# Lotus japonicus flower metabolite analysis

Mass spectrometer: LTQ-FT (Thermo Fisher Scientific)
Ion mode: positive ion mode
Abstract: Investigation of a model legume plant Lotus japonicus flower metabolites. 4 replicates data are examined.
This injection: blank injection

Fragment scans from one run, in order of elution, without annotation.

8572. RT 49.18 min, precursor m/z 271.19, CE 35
141.92|24; 148.19|24; 151.25|90; 213.40|30; 224.95|18; 227.68|78; 228.33|62; 230.14|92; 239.12|24; 253.31|100; 271.14|79

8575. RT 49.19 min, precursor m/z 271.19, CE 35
188.82|53; 211.11|53; 215.32|29; 225.01|20; 227.08|41; 231.02|19; 252.46|9; 253.13|30; 271.23|100

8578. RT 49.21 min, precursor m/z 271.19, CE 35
108.25|28; 130.36|49; 159.34|68; 183.20|50; 197.20|43; 200.05|30; 202.07|55; 227.24|26; 228.98|48; 230.89|88; 240.25|81; 253.27|100; 254.37|21; 271.20|72

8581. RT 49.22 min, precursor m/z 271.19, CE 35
148.09|18; 173.04|50; 174.12|20; 222.56|10; 226.05|13; 229.95|24; 234.77|42; 238.93|45; 252.91|12; 253.58|100; 271.12|69

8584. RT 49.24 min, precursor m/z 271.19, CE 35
102.18|40; 113.11|14; 129.97|13; 228.21|28; 229.37|10; 231.14|12; 239.25|39; 253.52|15; 271.29|100

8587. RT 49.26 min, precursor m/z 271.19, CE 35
109.25|6; 111.12|17; 113.16|5; 129.32|14; 145.84|6; 155.23|21; 158.07|11; 190.22|6; 211.18|18; 214.96|7; 216.22|7; 225.92|10; 228.87|8; 229.95|8; 235.29|65; 239.31|25; 241.70|19; 250.29|6; 251.48|18; 253.14|29; 254.40|19; 271.14|100

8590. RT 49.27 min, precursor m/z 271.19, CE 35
88.13|25; 126.78|14; 156.39|37; 187.24|25; 189.95|29; 210.87|11; 215.41|21; 224.99|58; 228.06|12; 229.05|39; 239.22|31; 252.36|44; 253.21|24; 254.76|20; 271.24|100

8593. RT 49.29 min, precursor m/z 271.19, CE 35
81.16|55; 158.41|11; 179.20|18; 190.05|17; 211.13|23; 213.36|27; 225.20|40; 226.29|13; 227.25|49; 239.00|17; 240.17|18; 249.16|39; 252.14|30; 253.32|19; 271.36|100

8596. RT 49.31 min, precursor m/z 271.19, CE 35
135.25|13; 143.08|9; 147.47|9; 211.41|19; 214.19|28; 214.98|24; 230.19|29; 239.39|51; 252.10|39; 252.98|11; 271.07|100

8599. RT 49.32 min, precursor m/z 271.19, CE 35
189.25|18; 215.34|12; 227.31|100; 229.06|18; 231.04|32; 235.28|13; 239.23|7; 250.09|39; 253.11|49; 271.22|32

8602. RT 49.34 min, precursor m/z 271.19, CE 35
110.89|8; 146.97|10; 159.28|24; 220.10|13; 227.28|20; 231.15|19; 242.36|15; 254.17|51; 271.38|100

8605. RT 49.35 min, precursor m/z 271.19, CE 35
105.28|8; 109.17|12; 130.13|12; 140.97|12; 162.97|7; 184.38|24; 187.35|8; 199.17|23; 210.78|9; 215.06|14; 227.04|27; 228.98|9; 230.95|38; 239.13|29; 253.18|76; 254.16|16; 271.06|100

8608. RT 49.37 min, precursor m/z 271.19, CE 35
80.87|4; 111.16|6; 134.93|8; 158.97|9; 168.87|6; 206.30|4; 212.26|7; 214.16|7; 223.84|20; 224.81|9; 229.07|10; 229.81|27; 231.22|8; 234.36|5; 235.12|8; 239.14|14; 240.22|8; 250.39|13; 252.77|50; 253.55|4; 271.37|100

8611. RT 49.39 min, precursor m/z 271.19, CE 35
122.87|20; 127.28|6; 137.27|16; 156.21|12; 189.14|20; 212.08|37; 214.05|33; 223.75|14; 230.01|6; 231.15|9; 239.07|49; 253.41|13; 271.26|100

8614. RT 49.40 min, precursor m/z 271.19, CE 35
107.24|22; 127.19|10; 151.15|7; 184.90|13; 213.21|9; 222.18|12; 225.09|15; 227.22|13; 229.21|32; 239.07|36; 253.17|37; 254.20|9; 271.22|100

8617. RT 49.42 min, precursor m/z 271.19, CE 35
114.13|17; 210.99|36; 216.50|8; 225.16|11; 227.30|41; 228.93|25; 230.16|40; 239.12|17; 249.39|49; 253.22|100; 254.36|30; 271.32|91

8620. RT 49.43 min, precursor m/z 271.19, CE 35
134.18|9; 183.87|35; 188.21|41; 215.16|17; 226.30|11; 227.26|12; 229.05|10; 239.08|36; 250.55|42; 253.41|75; 271.27|100

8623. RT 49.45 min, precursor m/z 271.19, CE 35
120.02|20; 135.17|6; 156.77|11; 195.12|7; 202.32|18; 211.11|19; 214.26|9; 226.28|20; 228.36|12; 231.09|7; 235.29|19; 239.22|31; 241.33|7; 253.18|100; 254.71|23; 271.45|38

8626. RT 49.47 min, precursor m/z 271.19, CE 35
82.22|7; 88.05|15; 191.36|19; 195.37|25; 215.22|11; 227.23|28; 231.03|14; 239.12|83; 253.24|82; 271.31|100

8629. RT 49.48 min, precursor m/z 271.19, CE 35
135.09|8; 155.93|19; 159.11|29; 210.97|20; 215.28|70; 224.96|26; 226.21|57; 227.38|74; 228.12|25; 239.08|35; 253.07|85; 271.25|100

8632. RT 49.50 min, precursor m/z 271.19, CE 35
157.19|13; 211.23|15; 229.15|19; 230.13|10; 235.12|24; 239.06|79; 253.09|46; 271.19|100

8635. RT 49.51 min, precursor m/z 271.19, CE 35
116.97|29; 149.93|52; 185.12|92; 228.98|56; 239.23|92; 252.15|37; 252.94|9; 254.15|100; 271.24|36

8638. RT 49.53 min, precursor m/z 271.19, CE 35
94.93|12; 135.01|7; 139.13|7; 155.13|14; 160.86|8; 167.19|30; 172.20|15; 211.11|23; 227.13|39; 239.14|8; 252.34|50; 253.36|62; 254.34|22; 271.25|100

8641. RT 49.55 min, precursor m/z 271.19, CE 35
99.35|14; 110.38|10; 163.14|11; 171.25|9; 174.10|15; 182.04|10; 185.86|48; 187.21|28; 230.13|19; 239.00|31; 252.23|82; 253.18|36; 271.24|100

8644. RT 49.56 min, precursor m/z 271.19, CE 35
120.98|32; 140.93|27; 171.25|53; 172.98|100; 229.05|85; 239.21|96; 253.48|89

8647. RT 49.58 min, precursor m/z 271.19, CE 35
84.78|5; 127.12|21; 150.08|10; 156.94|21; 184.81|7; 197.22|10; 213.56|51; 225.30|6; 227.19|31; 229.00|6; 234.55|27; 239.21|52; 252.54|18; 253.23|100; 271.21|35

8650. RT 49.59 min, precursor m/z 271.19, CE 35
125.22|22; 130.29|22; 140.94|20; 193.20|27; 195.22|13; 211.43|10; 227.33|12; 228.21|13; 231.50|81; 235.25|21; 250.94|100; 252.68|21; 271.40|92

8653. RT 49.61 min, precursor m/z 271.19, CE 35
189.13|40; 239.23|9; 240.30|14; 254.10|13; 271.38|100

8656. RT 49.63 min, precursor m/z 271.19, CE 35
128.21|12; 156.17|41; 211.21|42; 226.75|100; 228.63|48; 230.85|47; 239.12|91; 253.03|57; 271.33|50

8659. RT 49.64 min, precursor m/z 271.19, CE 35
102.25|50; 130.20|67; 157.19|13; 170.22|16; 215.19|48; 224.99|17; 252.15|14; 253.07|100; 271.33|97
